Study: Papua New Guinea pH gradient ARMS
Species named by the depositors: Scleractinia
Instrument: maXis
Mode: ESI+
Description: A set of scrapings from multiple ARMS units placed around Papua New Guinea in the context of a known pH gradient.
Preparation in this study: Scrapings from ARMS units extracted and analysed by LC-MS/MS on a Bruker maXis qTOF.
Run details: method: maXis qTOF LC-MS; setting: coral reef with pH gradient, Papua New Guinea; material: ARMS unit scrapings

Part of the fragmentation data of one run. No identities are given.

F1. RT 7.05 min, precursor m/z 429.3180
141.9972  10
158.9605  15
161.1308  7
184.0670  6
209.1329  6
220.9309  6
249.1633  13
263.9239  7
265.1766  7
284.0452  7
298.2765  8
307.2557  7
312.2928  16
321.1472  9
331.7945  10
339.2054  8
355.8479  6
375.2445  7
385.1125  9
405.1644  6
406.1745  7
429.3191  100

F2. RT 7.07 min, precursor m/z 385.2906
108.9071  5
109.0629  8
109.0879  4
158.9210  11
170.9239  7
175.0307  13
224.9418  8
244.1228  6
250.9140  10
278.3031  8
308.9828  8
314.2208  8
351.2832  6
381.1095  4
385.2919  100

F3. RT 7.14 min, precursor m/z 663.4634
175.9559  16
227.9740  19
231.9154  17
239.9673  16
242.0126  15
294.9298  16
304.9203  17
306.1100  16
307.1590  30
318.0208  15
324.8932  15
350.9142  16
354.8622  13
370.2084  15
390.2784  14
401.2492  14
426.9017  17
511.1490  14
574.2313  15
630.2330  17
631.2230  19
663.4612  100

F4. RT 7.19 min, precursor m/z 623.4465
200.9562  20
235.1302  33
262.1618  20
293.2081  20
311.2162  60
312.2304  33
318.2083  16
335.2180  100
336.2196  19
337.2184  17
352.1226  16
353.2251  34
379.2690  18
417.2069  17
441.8577  16
516.3943  19
545.2331  18
567.2128  17
620.4401  58
621.3507  20
621.4232  22
623.4532  86

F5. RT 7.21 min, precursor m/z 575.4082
95.0897  9
125.1387  12
129.9893  8
134.0920  7
220.9426  6
277.2138  11
288.9260  7
309.1598  7
329.2002  8
330.2157  8
331.2653  6
347.9442  7
361.3891  15
372.8925  6
385.1708  7
389.2447  6
396.3672  6
410.9816  9
433.2894  9
515.3132  7
557.4897  7
575.4071  100

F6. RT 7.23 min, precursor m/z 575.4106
109.1021  18
111.1153  18
138.1345  15
139.1445  38
151.1508  34
158.9606  16
199.0041  18
207.2120  20
220.9341  26
221.2270  22
262.9228  20
263.9630  19
271.0164  16
285.1265  23
291.2450  16
331.1934  22
361.3859  36
379.3970  21
413.2609  18
427.2628  16
430.3041  18
575.4129  100

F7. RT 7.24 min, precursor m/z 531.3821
140.1488  13
158.9682  8
162.0924  8
207.0287  12
240.1272  10
254.1772  9
262.9189  9
279.0929  11
310.2004  9
320.8694  7
332.2627  11
339.2351  7
361.2106  7
361.2560  6
385.1363  8
431.9074  10
463.3351  8
472.4226  7
487.2490  7
514.1987  12
529.3064  10
531.3875  100

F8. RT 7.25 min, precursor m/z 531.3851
158.9131  4
158.9683  4
177.0927  5
221.1680  5
224.9876  4
239.2338  4
259.2153  4
262.9294  4
264.9308  5
275.1539  4
315.0779  5
329.1937  4
393.2046  4
412.1735  5
432.2056  4
449.9604  4
471.2643  5
472.1937  4
508.1380  5
515.7526  5
529.8132  4
531.3879  100

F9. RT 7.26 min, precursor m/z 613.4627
168.0191  76
243.9418  93
258.9366  67
263.9179  75
275.2827  63
296.1429  55
296.8934  61
329.1612  90
335.1750  62
343.1357  74
401.2885  70
405.2091  57
408.8831  54
439.8521  59
465.1665  53
497.2105  84
526.0909  72
533.2082  68
543.3572  75
566.2087  54
610.2808  100
611.2694  65

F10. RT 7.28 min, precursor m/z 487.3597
132.9927  9
168.9307  8
181.0820  10
198.9898  6
230.9307  7
247.0222  7
247.1348  7
307.1580  6
321.0936  8
339.2200  5
394.7761  5
404.7478  6
411.1673  7
414.1874  5
420.1546  6
421.1833  5
429.2680  8
445.2774  8
475.7588  5
480.2318  7
484.2682  6
487.3578  100

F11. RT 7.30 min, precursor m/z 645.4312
243.9349  6
259.1271  19
277.1440  5
294.8591  5
294.9411  6
311.2189  51
312.2197  5
332.1458  5
333.1972  6
339.1793  6
357.2019  100
358.2037  16
372.8845  6
375.2083  9
383.1850  6
391.1772  6
482.8559  5
526.2445  5
551.2029  6
554.2751  5
626.3423  5
645.4343  80

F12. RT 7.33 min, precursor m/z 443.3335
142.0441  7
158.9599  9
200.0236  10
213.0733  11
220.9360  6
238.9617  12
245.0390  11
261.1272  20
275.9387  8
288.2320  10
303.1554  10
305.1720  7
307.0349  5
307.9108  6
323.2287  6
331.1158  7
339.1822  7
367.0154  7
422.1136  7
427.2567  6
441.2659  6
443.3349  100

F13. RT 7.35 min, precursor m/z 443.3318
107.0885  13
119.0866  13
123.1142  12
163.1452  13
241.9433  12
249.1314  10
253.0229  11
317.1681  16
321.1609  12
329.0879  13
333.1476  14
343.1972  15
356.9030  11
364.2268  14
365.2036  14
367.1666  16
385.1704  13
397.2866  17
399.2884  15
423.1987  12
441.2140  10
443.3348  100

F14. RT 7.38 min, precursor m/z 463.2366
129.0045  14
136.0353  16
147.1060  19
165.0248  19
165.0862  18
177.0585  15
181.0799  13
194.9515  18
201.8784  22
241.1927  13
247.1324  13
327.1991  13
343.1139  21
343.1960  100
344.1974  48
361.2016  59
362.2095  43
363.2339  13
372.2329  14
375.2147  16
417.3091  18
461.3246  15

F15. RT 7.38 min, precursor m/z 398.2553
171.0082  30
175.1452  27
181.1040  25
194.9348  31
203.1881  28
209.1230  100
218.1271  28
245.2338  27
262.9190  31
263.1912  27
287.1261  41
288.1306  24
289.1570  25
301.1128  31
307.1484  34
336.9485  29
343.1926  53
344.2060  35
357.1572  27
361.2004  26
365.2203  26
365.3154  24

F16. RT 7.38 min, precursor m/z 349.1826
101.9456  19
131.0858  8
155.0036  19
158.9659  23
169.0166  11
181.7983  10
182.2253  10
277.1186  5
297.2127  17
319.1823  11
327.1822  9
344.1949  15
347.1662  13
349.1804  100

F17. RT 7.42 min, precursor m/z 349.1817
137.0253  19
191.9638  12
205.1169  17
209.0433  10
229.0379  16
235.1228  16
239.0382  19
239.0606  15
240.0617  19
249.1031  16
251.0923  15
254.9958  5
277.0810  8
293.1629  13
339.0766  18
349.1839  100

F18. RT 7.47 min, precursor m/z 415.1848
109.0998  12
145.0393  16
150.1272  15
161.0094  12
171.0974  11
173.1392  13
177.0446  8
177.0817  13
189.0112  11
277.1805  9
283.1835  9
287.1391  9
301.1393  9
326.1953  9
326.2493  4
347.1906  100
348.1969  55
348.2280  11
357.1627  8
371.2454  16
399.1732  8
402.7559  7

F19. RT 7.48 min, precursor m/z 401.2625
97.0971  14
113.1001  15
125.1030  11
165.0625  9
183.9993  14
189.1288  16
194.9382  13
197.0516  17
201.0556  16
216.0094  12
218.9531  15
225.0139  11
245.1020  15
283.2571  12
303.1284  27
305.1311  15
341.1784  39
345.1691  13
357.1664  11
359.1951  17
360.1808  10
399.3061  100

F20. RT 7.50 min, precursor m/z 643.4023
146.1054  4
149.1037  4
163.1453  4
191.0633  4
229.1586  5
238.0495  6
257.1871  4
278.2219  4
279.1223  4
317.1470  4
318.2254  5
325.1965  6
341.1767  100
342.1805  36
347.1978  8
347.2465  4
359.1899  12
363.1642  5
393.2588  4
490.2795  4
601.2711  4
641.3914  8

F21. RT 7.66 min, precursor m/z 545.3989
111.0485  20
111.1198  16
139.0370  15
139.1520  13
140.1492  19
151.1478  15
165.1579  15
229.9165  12
251.0180  12
269.0287  20
272.9142  15
324.8970  16
333.2511  14
361.3705  13
371.2012  12
379.3859  14
409.1708  12
410.1768  18
437.3023  16
480.1334  12
523.2292  13
545.3986  100

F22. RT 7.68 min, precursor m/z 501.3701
153.0501  13
199.0664  11
226.9484  15
230.9982  14
234.9380  12
265.2846  21
287.8221  15
298.8757  9
327.8669  11
339.3754  10
351.0040  10
370.1436  13
384.2162  11
399.2707  10
425.0208  8
435.1492  6
444.2131  13
457.3201  15
459.3055  12
485.2974  11
499.3796  7
501.3742  100

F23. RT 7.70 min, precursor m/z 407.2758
95.0511  10
120.9818  10
129.0858  11
131.0970  11
133.0985  11
135.1151  12
149.0252  12
157.1018  8
160.9265  8
181.0877  7
182.9188  7
211.1440  9
224.9084  9
233.1837  9
272.2400  8
282.1736  8
290.1593  11
295.1514  19
295.1979  12
295.2633  9
323.2303  8
407.2816  100

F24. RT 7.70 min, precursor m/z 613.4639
158.9582  7
204.9608  8
211.0862  6
226.9550  9
278.9135  8
325.1869  6
340.9052  5
348.2086  9
351.1747  8
366.1447  5
390.2817  5
407.1624  6
412.2381  6
428.8647  5
440.9171  6
476.2632  7
499.2094  6
545.1636  5
567.2415  7
603.4071  7
611.4022  6
613.4652  100

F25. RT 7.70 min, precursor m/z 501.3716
158.9632  12
194.9401  6
226.9515  18
299.1985  11
300.1980  6
301.1401  12
334.9091  11
366.9029  6
381.1784  11
428.3538  14
494.6885  11
497.9074  8
501.3748  100

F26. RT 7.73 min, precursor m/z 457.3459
99.0447  14
149.0070  13
160.9241  13
242.1084  9
291.2216  9
293.0483  10
295.0379  12
295.1949  27
296.1842  10
302.1843  19
313.2064  9
313.2685  10
324.8822  10
331.2267  20
332.2083  13
333.2106  15
349.2383  9
365.7567  11
372.0946  12
382.2481  13
455.3043  8
457.3429  100

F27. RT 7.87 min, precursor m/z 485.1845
158.9601  13
261.2144  13
265.1436  8
279.0954  11
282.9119  12
287.1995  10
289.1150  12
293.0946  11
309.1172  9
313.1578  12
330.8411  16
331.1561  12
344.1452  9
349.2108  100
350.2153  37
351.2207  12
352.2297  10
353.2950  9
361.2019  9
375.1664  10
422.0978  13
463.1366  8

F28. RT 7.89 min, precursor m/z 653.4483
158.9625  11
169.1217  11
175.9575  10
219.1765  10
244.9769  11
300.6830  12
333.2124  9
348.8757  12
349.2095  100
350.2122  35
351.2152  12
365.1978  11
366.8784  9
379.2712  9
381.2893  12
454.1677  9
472.8879  10
579.2560  9
608.2343  10
611.2566  10
618.2339  11
650.4178  13

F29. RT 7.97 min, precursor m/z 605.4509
197.9698  29
200.9518  55
220.9324  24
262.9242  34
325.2128  46
335.2629  23
394.8881  23
461.1851  22
484.2278  39
485.2301  28
489.2421  22
498.2000  24
519.2371  26
527.1875  31
529.2249  25
544.2122  23
550.2620  27
550.3486  27
559.2338  25
587.4167  22
591.2613  100
603.4213  28

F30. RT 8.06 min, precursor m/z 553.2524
158.9677  15
177.1133  11
182.8375  11
194.9311  13
196.0860  24
203.9640  15
220.9305  16
262.9220  13
267.1307  17
281.9955  14
283.0325  16
283.1263  13
300.2039  14
323.2006  21
350.2194  12
351.9236  14
419.1840  11
420.1865  10
425.2809  7
427.3109  10
510.8450  14
553.2585  100

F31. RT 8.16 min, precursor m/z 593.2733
135.0525  2
156.9220  2
158.9605  3
200.9543  3
226.9498  2
242.9540  3
257.9348  2
361.1497  2
441.1254  2
445.3573  2
471.1642  2
473.2314  2
474.2321  2
507.4017  3
533.2639  7
534.2524  6
549.2924  2
559.2321  2
590.2396  3
591.2532  21
591.3818  2
593.2733  100

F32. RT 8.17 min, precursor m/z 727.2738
124.9941  13
149.0990  12
200.9514  11
226.9480  10
243.9384  10
352.2379  13
369.1283  11
376.3480  10
397.1365  11
399.2254  12
447.8977  11
544.8840  11
583.7307  18
638.3290  11
648.1971  11
659.2840  100
660.2879  83
661.3051  16
692.8564  13
693.4118  11
714.8257  10
724.4249  12

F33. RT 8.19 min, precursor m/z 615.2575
158.9629  15
224.1342  13
253.2163  11
330.9104  12
333.2932  13
335.2107  13
342.8622  15
372.9155  15
409.1273  15
453.2710  13
467.1894  13
481.1784  12
519.2602  11
525.2090  12
534.3017  11
537.2269  11
538.2197  15
539.2379  100
540.2444  60
541.2326  21
559.3098  12
613.2772  13

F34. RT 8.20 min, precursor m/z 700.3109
149.0964  10
226.9513  27
256.2306  9
273.9496  8
288.9246  12
289.9350  10
294.9345  8
301.9067  9
362.9298  10
363.9233  10
398.1840  10
400.1960  10
412.8759  8
431.8737  11
540.3867  9
556.4893  8
614.3965  12
659.2819  100
659.3571  13
660.2820  59
661.2848  11
671.1883  10

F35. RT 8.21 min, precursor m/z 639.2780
216.9229  19
226.9376  18
243.9423  22
283.1098  15
305.2423  20
307.1473  18
309.2681  16
324.1426  17
370.9042  17
393.0851  24
430.9103  23
519.2736  16
533.2899  25
552.2720  93
553.2727  44
561.2241  18
561.2598  18
575.2502  22
581.2366  33
619.2402  18
637.2829  26
639.2798  100

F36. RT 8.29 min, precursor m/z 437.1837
115.0797  17
146.9806  18
157.0946  11
169.0426  15
173.0132  14
186.0196  10
245.0314  15
282.1775  13
295.1578  14
301.2119  100
302.2170  20
303.1159  10
307.1521  13
311.1553  13
313.2046  16
332.1873  12
336.2039  13
371.1550  12
377.3034  18
389.2216  13
434.3698  14
435.2859  15

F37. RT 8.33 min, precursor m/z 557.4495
173.0761  10
200.9509  11
216.9141  9
219.1387  12
220.9300  12
224.0625  6
238.9377  10
265.9547  11
289.1322  8
296.2037  10
301.2081  100
302.2158  6
308.8972  7
386.2025  9
411.1912  10
412.2249  9
437.2003  8
456.2842  14
487.3798  8
497.4311  8
555.2361  10
555.3394  10

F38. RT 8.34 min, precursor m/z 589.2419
111.1171  12
158.9628  15
200.9568  14
226.8956  10
227.9581  11
295.1866  11
301.2133  21
382.9280  10
475.1552  12
483.2104  14
484.2259  14
489.1520  10
511.2009  11
520.2446  11
529.2302  20
533.2605  10
539.8684  10
542.2571  13
543.2477  17
543.3190  10
587.2250  59
589.2369  100

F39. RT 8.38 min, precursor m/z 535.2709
128.9525  6
135.0782  7
158.9658  8
194.9360  6
226.9532  7
327.2359  6
366.4153  5
369.1557  5
371.2081  5
423.2698  6
476.2243  6
505.2755  5
506.2288  5
507.2772  19
508.2648  8
515.2466  5
516.2460  6
532.3726  6
532.4185  6
533.2518  13
533.3328  7
535.2681  100

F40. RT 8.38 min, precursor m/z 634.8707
143.1333  19
158.9673  20
165.1320  19
201.9518  18
226.9486  100
243.9419  16
294.9401  26
306.2768  26
323.1160  16
327.7870  16
362.9219  16
364.2053  16
364.9196  25
423.2776  20
465.2267  16
546.2424  37
546.2936  21
559.2264  21
561.2190  16
565.2370  27
580.2556  21
632.4657  36

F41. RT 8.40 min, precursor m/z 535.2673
105.0634  12
119.0868  14
150.1237  13
168.0807  12
205.0686  15
249.1411  14
253.1054  14
256.1732  12
257.1074  10
262.9175  10
327.2351  12
328.2195  10
339.2125  13
365.1887  10
404.7956  11
435.2509  12
442.1749  9
475.2160  12
533.2552  11
533.3820  9
533.5153  13
535.2704  100

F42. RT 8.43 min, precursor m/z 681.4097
121.0969  6
173.1251  8
181.0594  7
299.2032  6
321.8907  7
327.2273  14
336.9233  7
346.1697  6
423.2251  7
441.3104  8
465.1925  6
480.1761  7
527.3120  16
528.3093  13
589.3698  6
603.3759  11
604.3704  7
621.3837  15
639.2701  6
664.4032  9
679.4174  7
681.4061  100

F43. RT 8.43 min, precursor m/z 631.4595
106.9541  5
167.0825  4
207.1674  4
209.0796  4
209.1889  4
226.9503  11
265.2584  5
279.2570  5
288.9078  4
327.2234  100
328.2250  42
332.2963  4
347.1591  6
347.1999  4
447.8987  5
508.2772  5
519.2704  4
546.2096  4
571.3964  4
609.4626  4
629.4556  4
631.4599  5

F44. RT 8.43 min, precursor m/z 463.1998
97.1005  16
143.1011  14
149.0566  10
165.1101  16
169.9970  12
239.0255  14
239.1486  17
279.1938  13
321.2016  11
324.3879  11
327.2217  100
328.2228  25
335.1649  12
339.2076  17
341.2257  13
342.2264  10
377.1874  15
381.1674  10
393.2209  11
395.3074  10
461.3403  18

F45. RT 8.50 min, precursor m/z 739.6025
155.0653  13
216.9380  10
226.9548  14
243.9429  12
283.1170  10
330.9000  13
331.9036  14
333.9516  15
362.9348  11
381.2945  100
382.3024  26
382.3681  18
384.3944  11
385.2289  11
398.8937  16
399.2933  12
421.9106  10
433.3811  10
448.9432  13
543.3664  11
629.1161  13
737.4897  11

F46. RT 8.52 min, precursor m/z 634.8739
161.1362  12
173.0742  9
226.9536  100
227.9497  12
277.1913  13
294.9315  13
294.9626  10
307.2040  16
340.1964  10
353.2516  13
362.9265  29
382.3296  9
430.9140  7
437.2016  9
459.3089  9
493.8702  10
498.9090  10
512.2739  8
566.8934  13
603.1385  9
604.8259  10
631.4701  8

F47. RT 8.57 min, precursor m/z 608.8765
158.9645  19
200.9506  100
200.9933  22
226.9482  39
236.9114  13
243.9285  13
249.1439  19
265.9545  16
268.9372  16
292.8971  15
315.2181  13
320.2520  14
335.2242  23
336.9190  27
353.2278  16
357.1586  14
362.9241  17
385.2249  18
489.3101  17
498.9010  15
606.3811  15
606.4350  16

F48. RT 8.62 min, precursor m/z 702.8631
129.9919  16
150.0192  15
206.8971  11
226.9496  100
265.9522  14
288.9164  12
294.9424  14
296.9380  13
315.2404  13
337.0906  13
337.1893  15
339.2793  18
362.9303  25
364.9437  14
372.8971  13
424.8885  12
430.9204  24
501.0610  16
548.9480  11
640.8163  15
645.2828  12
699.4685  12

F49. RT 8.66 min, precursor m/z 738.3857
158.9733  11
310.9372  9
350.8840  10
362.9370  10
380.9416  12
398.8856  15
404.9128  11
430.9292  10
432.9010  9
455.2615  9
462.8773  12
466.2446  10
523.3466  13
532.1889  13
549.0322  9
569.3339  11
623.2691  13
642.1675  11
685.4335  10
686.4135  10
694.3724  10
738.3900  100

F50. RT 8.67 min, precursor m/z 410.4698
109.0980  7
149.0944  12
171.1135  8
173.0769  7
186.2151  8
251.1342  7
258.8854  4
285.7892  9
292.1664  13
314.1813  7
341.2471  8
343.2279  10
344.6859  8
399.1903  9
407.4397  4
410.4725  100

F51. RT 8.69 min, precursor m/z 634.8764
158.9647  21
187.1038  12
217.0289  10
226.9515  100
237.1052  12
259.9013  14
294.9401  14
301.1849  12
352.2421  12
362.9233  31
380.9724  15
397.3154  12
409.1968  11
413.1193  15
447.9066  10
449.8251  11
501.3058  10
577.3154  10
603.3727  16
621.2440  10
623.2347  11
624.0945  10

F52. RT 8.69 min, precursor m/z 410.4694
124.1103  11
131.0901  11
133.1007  9
162.9424  9
167.9185  8
173.0767  8
186.2174  4
187.1093  8
215.2558  9
259.2440  5
270.3222  7
301.1331  8
309.2023  11
344.1316  8
410.4707  100

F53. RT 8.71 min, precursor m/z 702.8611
158.9626  10
173.0791  8
197.0825  14
226.9502  100
294.8624  8
294.9389  22
307.2173  11
308.8975  11
309.1914  15
335.1818  15
336.9293  13
336.9549  8
345.2138  7
362.9269  32
363.9197  12
381.2089  10
430.9154  15
501.2874  10
528.8553  11
572.8475  13
700.3519  9
701.3425  10

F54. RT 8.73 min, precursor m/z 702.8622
113.1004  9
158.9640  27
206.9802  11
217.0613  8
226.9501  100
227.0340  15
227.9495  8
294.9364  12
303.1951  8
318.2085  9
360.2356  8
362.9310  38
371.2080  8
385.2361  10
430.9115  8
431.9242  10
470.8583  8
659.2845  20
660.3954  8
677.2925  8
679.3195  9
699.4738  9

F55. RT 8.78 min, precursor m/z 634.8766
158.9642  34
174.9534  10
223.1101  14
224.9301  13
226.9490  100
227.9579  25
242.9194  11
285.2030  11
291.1932  11
295.9295  11
310.2486  13
310.9255  13
326.9000  14
327.1375  12
335.2213  12
362.9157  24
372.9035  12
409.2359  10
451.8775  13
517.3475  14
599.4079  13
619.3635  11

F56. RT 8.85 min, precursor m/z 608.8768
158.9638  19
175.9475  10
197.9720  10
200.9507  100
201.9603  13
202.9652  9
208.0837  12
211.1321  11
226.9498  12
249.1570  9
265.9579  8
268.9755  10
289.1596  15
294.9312  10
336.9203  23
338.9416  11
490.3021  9
531.8758  12
537.2523  18
564.2338  13
578.8892  8
606.3970  17

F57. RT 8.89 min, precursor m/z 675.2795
158.9657  16
159.9685  14
200.9501  53
226.9501  26
265.9703  19
321.9542  16
336.9215  26
361.2107  19
404.9031  23
405.2811  15
538.5203  16
541.2162  16
576.4456  17
584.2385  18
587.2647  42
590.2650  15
615.2707  15
616.2935  20
643.2545  26
644.2549  31
647.2811  16
675.2851  100

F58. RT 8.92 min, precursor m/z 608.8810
200.9524  30
226.9483  8
268.9362  4
307.9467  4
336.9248  6
403.2476  4
436.2856  4
443.9303  4
458.3572  4
460.2201  4
485.7646  4
543.2544  4
547.2715  14
547.6235  5
549.2759  8
576.3825  4
593.2609  4
605.2799  6
605.4023  4
606.2902  6
606.4070  4
607.2888  100

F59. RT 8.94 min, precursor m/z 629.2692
98.0330  10
177.0952  12
188.0249  7
200.9564  12
220.9383  9
226.9506  11
288.9229  9
289.1598  10
415.3225  10
418.9442  8
430.9234  12
431.3407  9
446.8960  8
493.2278  7
501.4659  8
515.4266  9
545.3629  7
575.3275  7
613.2483  7
627.2396  9
627.3101  10
629.2729  100

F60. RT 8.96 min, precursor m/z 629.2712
158.9606  13
174.9564  11
200.9518  10
219.0978  9
226.9598  14
232.9313  11
237.1602  13
288.9229  9
290.9087  10
301.2124  14
336.9515  13
341.3607  15
362.9297  11
379.1913  12
379.9241  11
417.3652  12
475.3382  10
565.2803  17
596.2804  12
627.2188  11
627.2676  13
629.2733  100
